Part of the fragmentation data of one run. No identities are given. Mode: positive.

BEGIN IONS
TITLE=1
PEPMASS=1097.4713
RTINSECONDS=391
229.1525 80
344.1775 44
357.2109 35
365.2203 29
369.1385 43
501.1897 29
612.2214 100
741.2680 83
869.3192 77
870.3291 36
END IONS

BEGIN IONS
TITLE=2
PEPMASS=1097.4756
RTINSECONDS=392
229.1538 69
344.1791 49
369.1382 75
501.1927 95
594.3244 49
612.2208 100
613.2249 48
741.2645 87
742.2655 58
869.3274 90
END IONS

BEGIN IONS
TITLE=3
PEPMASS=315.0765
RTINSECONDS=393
97.0295 4
110.0334 4
128.0472 4
135.0305 6
152.0560 100
153.0436 17
206.0574 10
273.1345 38
274.1388 5
301.1300 4
END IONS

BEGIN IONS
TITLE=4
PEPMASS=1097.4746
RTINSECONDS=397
230.1129 34
337.2245 44
365.2172 93
366.2195 19
501.1919 21
594.3235 100
595.3239 32
612.2245 30
741.2665 23
869.3253 22
END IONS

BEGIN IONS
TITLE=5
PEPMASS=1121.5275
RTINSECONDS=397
230.1140 6
344.1820 8
365.2161 18
366.2225 7
594.3201 11
595.3315 11
926.4838 7
1104.5052 6
1119.4537 15
1121.5262 100
END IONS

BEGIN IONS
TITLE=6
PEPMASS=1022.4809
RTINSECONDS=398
245.1156 18
284.1230 26
383.1938 25
397.2109 28
496.2809 62
497.2756 28
595.3420 22
924.5013 35
925.5104 21
1022.4806 100
END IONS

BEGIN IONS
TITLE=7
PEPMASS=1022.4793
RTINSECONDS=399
284.1269 24
383.1879 24
397.2074 24
468.2824 30
496.2784 47
497.2771 19
595.3441 22
924.5001 32
1019.4782 24
1022.4794 100
END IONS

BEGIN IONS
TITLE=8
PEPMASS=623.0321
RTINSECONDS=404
393.9696 21
413.9767 17
415.9738 11
455.9864 20
475.9931 23
477.9889 39
540.0052 100
541.0088 11
558.0164 32
623.0316 99
END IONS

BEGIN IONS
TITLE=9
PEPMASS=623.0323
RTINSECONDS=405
393.9692 19
413.9764 15
415.9726 12
455.9876 19
475.9927 24
477.9883 39
540.0053 92
541.0080 13
558.0161 31
623.0308 100
END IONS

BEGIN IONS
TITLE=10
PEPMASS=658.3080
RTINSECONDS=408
155.0821 5
227.0990 8
229.1492 10
241.0788 8
244.1301 10
245.1116 100
246.1143 16
267.1355 28
268.1357 7
284.1244 6
END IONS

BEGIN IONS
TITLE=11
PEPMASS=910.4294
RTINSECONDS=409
229.1493 5
230.1160 3
244.1290 4
245.1171 4
383.2289 5
405.2141 4
649.3333 3
797.3421 10
798.3475 6
910.4334 100
END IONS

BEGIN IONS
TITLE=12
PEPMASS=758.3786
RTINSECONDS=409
176.0383 8
199.1063 22
227.1020 49
229.1163 12
247.1275 11
267.1330 55
268.1352 9
344.1805 100
345.1844 15
414.1995 9
END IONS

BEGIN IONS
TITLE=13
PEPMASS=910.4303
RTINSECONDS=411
215.1409 5
227.1001 4
229.1566 10
244.1329 13
245.1015 4
296.1951 4
344.1831 6
797.3509 6
798.3572 5
910.4312 100
END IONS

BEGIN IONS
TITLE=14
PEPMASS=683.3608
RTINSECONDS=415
213.0862 12
230.1139 100
231.1163 9
244.1278 5
245.1186 2
327.1909 5
329.1827 3
355.1864 12
454.2519 2
622.0273 4
END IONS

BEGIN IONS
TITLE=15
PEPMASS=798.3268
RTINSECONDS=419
230.1166 7
372.1531 8
441.1765 6
459.1843 58
460.1851 17
528.2014 5
574.2117 10
575.2139 5
711.2980 4
798.3293 100
END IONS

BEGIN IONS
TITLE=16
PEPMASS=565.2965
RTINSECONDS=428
193.0982 72
198.1262 11
213.0877 13
221.0913 41
226.1187 48
230.1133 100
284.1264 15
339.2066 13
446.2081 13
468.2417 30
END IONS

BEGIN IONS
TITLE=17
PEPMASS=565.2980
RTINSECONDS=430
115.0879 12
186.1220 12
193.0970 67
213.0884 14
221.0904 30
226.1171 34
230.1136 100
265.1355 13
468.2470 17
559.2816 11
END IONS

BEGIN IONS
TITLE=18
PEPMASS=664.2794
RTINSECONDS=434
136.0760 44
170.0605 5
203.1009 100
204.1101 9
215.1389 10
227.1042 6
229.1523 12
230.1202 7
244.1271 7
622.0397 8
END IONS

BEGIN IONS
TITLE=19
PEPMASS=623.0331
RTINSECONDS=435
393.9707 26
413.9763 13
415.9741 13
455.9871 21
475.9925 22
477.9900 42
540.0065 99
541.0105 11
558.0164 34
623.0315 100
END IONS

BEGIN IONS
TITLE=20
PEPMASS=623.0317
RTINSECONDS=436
331.9536 15
393.9700 23
413.9769 15
415.9710 13
455.9885 16
475.9936 23
477.9902 42
540.0068 98
558.0175 35
623.0327 100
END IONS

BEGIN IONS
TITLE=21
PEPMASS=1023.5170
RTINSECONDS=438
136.0786 6
229.1533 15
244.1237 15
245.1151 20
493.2575 6
583.3190 7
613.2497 8
638.3530 6
827.4365 7
1023.5119 100
END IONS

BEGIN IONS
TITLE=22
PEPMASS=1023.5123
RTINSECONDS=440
229.1576 12
244.1285 15
245.1112 49
284.1235 11
383.2248 11
496.2748 14
533.1976 11
583.3322 17
827.4443 23
1023.5206 100
END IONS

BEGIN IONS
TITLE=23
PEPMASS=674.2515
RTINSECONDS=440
157.0931 11
183.1494 13
185.0915 29
186.0919 10
229.1567 19
230.1105 13
235.0914 21
244.1269 19
325.1314 14
332.1466 100
END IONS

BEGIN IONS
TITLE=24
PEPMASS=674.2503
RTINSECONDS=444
157.0955 29
183.1494 10
185.0932 42
229.1545 11
235.0887 18
244.1302 19
245.0690 9
284.1213 9
332.1453 100
333.1506 33
END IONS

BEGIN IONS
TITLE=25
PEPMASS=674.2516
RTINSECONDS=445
157.0946 12
185.0929 43
230.1084 8
235.0941 17
244.1277 17
284.1259 8
296.1252 8
314.1339 10
332.1441 100
333.1459 9
END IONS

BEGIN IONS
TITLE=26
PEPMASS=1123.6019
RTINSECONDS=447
295.1649 53
344.1808 86
392.2210 51
472.2401 37
511.2853 32
539.2850 100
540.2870 48
583.3212 63
652.3707 87
653.3706 50
END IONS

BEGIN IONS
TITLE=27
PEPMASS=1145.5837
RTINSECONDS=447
155.0598 4
244.1240 8
245.1135 6
295.1602 5
344.1807 14
541.1753 4
561.2411 4
583.3364 5
806.3717 5
1145.5828 100
END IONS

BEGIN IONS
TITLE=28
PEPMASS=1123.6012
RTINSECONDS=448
295.1634 57
344.1823 63
392.2180 62
472.2381 29
511.2886 24
539.2856 100
540.2871 32
583.3198 37
652.3683 85
653.3748 32
END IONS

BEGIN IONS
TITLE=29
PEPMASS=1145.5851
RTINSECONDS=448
279.0805 4
344.1829 5
540.2732 6
578.1957 5
652.3735 6
653.3646 4
655.2650 4
696.2352 4
697.2328 4
1145.5823 100
END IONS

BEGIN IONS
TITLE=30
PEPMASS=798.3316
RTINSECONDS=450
229.1542 8
230.1558 9
244.1293 10
245.1287 8
344.1795 12
459.1826 40
528.2113 10
529.2015 8
574.2164 15
798.3262 100
END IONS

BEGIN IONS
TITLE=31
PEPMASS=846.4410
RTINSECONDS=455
119.0846 100
120.0875 7
135.0794 46
147.0640 12
281.1378 31
282.1430 6
415.2109 87
416.2144 19
417.2127 4
437.1934 74
END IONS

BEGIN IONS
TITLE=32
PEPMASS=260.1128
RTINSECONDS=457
130.0508 13
136.0743 9
142.0651 23
143.0702 8
145.0791 11
170.0602 100
172.0660 8
188.0705 45
214.1400 14
215.1446 9
END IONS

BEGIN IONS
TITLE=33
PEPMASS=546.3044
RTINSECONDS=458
119.0845 100
120.0871 12
129.0553 7
132.1047 9
135.0792 36
136.0779 9
211.1089 12
211.1429 6
229.1542 10
454.1890 8
END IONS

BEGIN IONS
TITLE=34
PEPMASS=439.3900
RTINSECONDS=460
120.0808 8
153.0663 8
208.1167 8
218.0803 9
247.2422 10
309.0695 8
380.3138 100
381.3182 22
437.1877 31
439.3919 56
END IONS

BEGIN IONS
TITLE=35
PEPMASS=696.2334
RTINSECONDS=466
203.1009 14
229.1576 19
244.1302 14
324.1530 18
453.1929 31
454.2020 12
521.1906 11
567.1952 21
622.0290 24
696.2325 100
END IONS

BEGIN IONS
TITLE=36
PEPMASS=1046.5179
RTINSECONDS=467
186.0751 6
229.1515 6
244.1292 17
245.1165 11
247.1113 10
306.0053 10
344.1901 6
466.1950 6
582.2404 6
1046.5184 100
END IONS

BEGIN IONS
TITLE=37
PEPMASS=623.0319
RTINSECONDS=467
393.9698 21
413.9766 14
415.9712 15
455.9859 19
475.9948 19
477.9873 38
540.0051 100
541.0082 13
558.0145 33
623.0325 94
END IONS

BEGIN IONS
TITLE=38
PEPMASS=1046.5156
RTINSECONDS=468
101.0685 4
229.1513 7
244.1269 7
245.1140 6
291.0964 4
332.1452 8
486.2711 4
498.2847 5
614.2025 4
1046.5167 100
END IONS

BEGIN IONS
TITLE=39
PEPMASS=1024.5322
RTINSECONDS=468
245.1128 69
295.1639 90
314.1861 42
356.1470 27
392.2184 83
511.2915 57
539.2867 100
583.3282 54
652.3685 70
653.3657 37
END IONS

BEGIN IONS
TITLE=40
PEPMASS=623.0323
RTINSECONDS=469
393.9702 19
413.9766 15
415.9724 14
455.9874 16
475.9941 25
477.9884 40
540.0058 100
541.0074 14
558.0175 37
623.0309 98
END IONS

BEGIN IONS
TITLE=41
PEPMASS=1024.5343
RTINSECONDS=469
245.1119 68
295.1645 83
356.1509 27
392.2158 72
511.2879 36
539.2856 100
540.2942 37
583.3204 64
652.3685 55
653.3736 28
END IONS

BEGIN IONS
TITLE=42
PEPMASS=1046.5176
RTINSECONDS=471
229.1492 4
245.1149 6
246.1384 4
345.1839 3
377.1932 4
827.4256 4
828.4310 4
849.4150 5
917.4704 5
1046.5183 100
END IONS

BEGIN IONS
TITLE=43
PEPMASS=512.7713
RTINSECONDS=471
148.0562 13
195.1131 11
217.1343 23
245.1143 100
283.1282 34
284.1333 13
295.1679 27
342.1733 17
365.1487 10
455.2661 13
END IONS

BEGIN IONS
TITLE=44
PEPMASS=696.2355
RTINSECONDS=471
178.0483 11
189.0874 9
203.1006 13
321.1621 9
324.1464 13
325.1511 8
453.1946 19
567.1888 15
622.0317 36
696.2315 100
END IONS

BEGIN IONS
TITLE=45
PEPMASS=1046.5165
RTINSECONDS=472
229.1542 3
245.1138 3
276.1148 3
332.1427 4
624.3812 2
635.2813 2
696.2355 2
802.4119 2
849.4047 3
1046.5131 100
END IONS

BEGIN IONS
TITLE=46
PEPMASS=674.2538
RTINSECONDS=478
157.0982 17
185.0909 53
227.0977 12
229.1523 24
235.0919 48
244.1326 15
314.1241 10
332.1451 100
333.1482 15
426.2079 13
END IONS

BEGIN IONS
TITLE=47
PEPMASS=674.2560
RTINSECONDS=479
157.0963 9
185.0911 30
215.1347 8
229.0926 7
235.0893 25
284.1438 7
332.1441 100
333.1506 13
351.1824 8
426.2013 11
END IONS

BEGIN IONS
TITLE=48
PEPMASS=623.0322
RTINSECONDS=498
393.9703 22
413.9761 14
415.9727 13
455.9869 20
475.9950 21
477.9886 40
540.0056 100
541.0070 12
558.0153 34
623.0314 94
END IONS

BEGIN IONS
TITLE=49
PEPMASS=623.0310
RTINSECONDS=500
331.9542 14
393.9698 20
413.9760 14
415.9738 14
455.9865 18
475.9947 23
477.9879 33
540.0048 100
558.0177 33
623.0309 91
END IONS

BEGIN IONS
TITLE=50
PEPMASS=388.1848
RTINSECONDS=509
117.0719 7
155.0204 7
156.0789 11
171.0175 9
183.0918 19
184.0750 100
195.0624 7
229.0975 43
230.0965 12
240.1238 9
END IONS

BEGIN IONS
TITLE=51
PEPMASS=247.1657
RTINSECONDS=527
105.0634 4
107.0569 6
120.0773 4
124.0857 100
148.0854 28
152.0672 6
156.0658 8
158.0959 4
163.0957 4
173.1237 4
END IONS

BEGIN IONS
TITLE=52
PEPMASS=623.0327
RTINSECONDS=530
393.9691 18
413.9763 17
415.9728 12
455.9859 19
475.9929 21
477.9900 38
540.0055 96
541.0107 12
558.0156 32
623.0319 100
END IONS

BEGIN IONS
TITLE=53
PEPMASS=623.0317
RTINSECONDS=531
393.9712 24
413.9776 15
415.9722 17
455.9867 20
475.9937 24
477.9884 41
540.0057 100
541.0100 14
558.0176 35
623.0308 97
END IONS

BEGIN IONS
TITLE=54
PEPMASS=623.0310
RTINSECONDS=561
393.9717 23
413.9779 15
415.9721 15
455.9876 24
475.9931 22
477.9886 40
540.0054 100
541.0081 12
558.0170 35
623.0306 100
END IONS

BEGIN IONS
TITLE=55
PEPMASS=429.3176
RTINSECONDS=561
135.1134 4
137.0719 12
149.1362 4
155.0213 3
171.0089 5
182.1267 6
200.1984 3
221.1662 4
387.1916 6
429.3171 100
END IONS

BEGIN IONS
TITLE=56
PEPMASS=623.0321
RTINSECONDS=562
331.9530 12
393.9701 24
413.9757 15
415.9709 14
455.9870 17
475.9921 23
477.9879 36
540.0048 100
558.0146 34
623.0306 92
END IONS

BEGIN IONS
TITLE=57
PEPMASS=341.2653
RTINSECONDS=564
151.0522 10
184.0744 9
185.0678 13
190.0511 7
197.0512 9
198.1171 7
221.0599 11
294.1683 8
297.1182 7
341.2648 100
END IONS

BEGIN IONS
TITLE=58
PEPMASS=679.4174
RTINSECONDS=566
133.0658 9
229.0710 7
229.1514 10
310.3102 7
357.1003 6
515.2829 13
677.3471 7
677.3906 14
677.4305 9
679.4188 100
END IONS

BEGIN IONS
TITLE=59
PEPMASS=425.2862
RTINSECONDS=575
127.0389 3
149.1368 2
156.1097 2
156.9682 2
265.1286 2
294.0966 2
324.3247 12
325.3319 3
410.1528 2
425.2874 100
END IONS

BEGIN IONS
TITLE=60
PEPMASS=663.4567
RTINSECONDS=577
203.0988 13
383.1447 10
439.2015 40
495.2644 100
496.2601 30
551.3278 60
552.3291 19
607.3850 15
608.3987 10
663.4593 51
END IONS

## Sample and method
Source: Staphylococcus aureus
Mass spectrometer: maXis
Time: day 11
Medium: BHI broth, anaerobic
Extract: methanol-water (4:1)
Strain: JE2
Material: culture supernatant
Treatment: monoculture
Dataset: C.acnes and S.aureus BHI coculture
MassIVE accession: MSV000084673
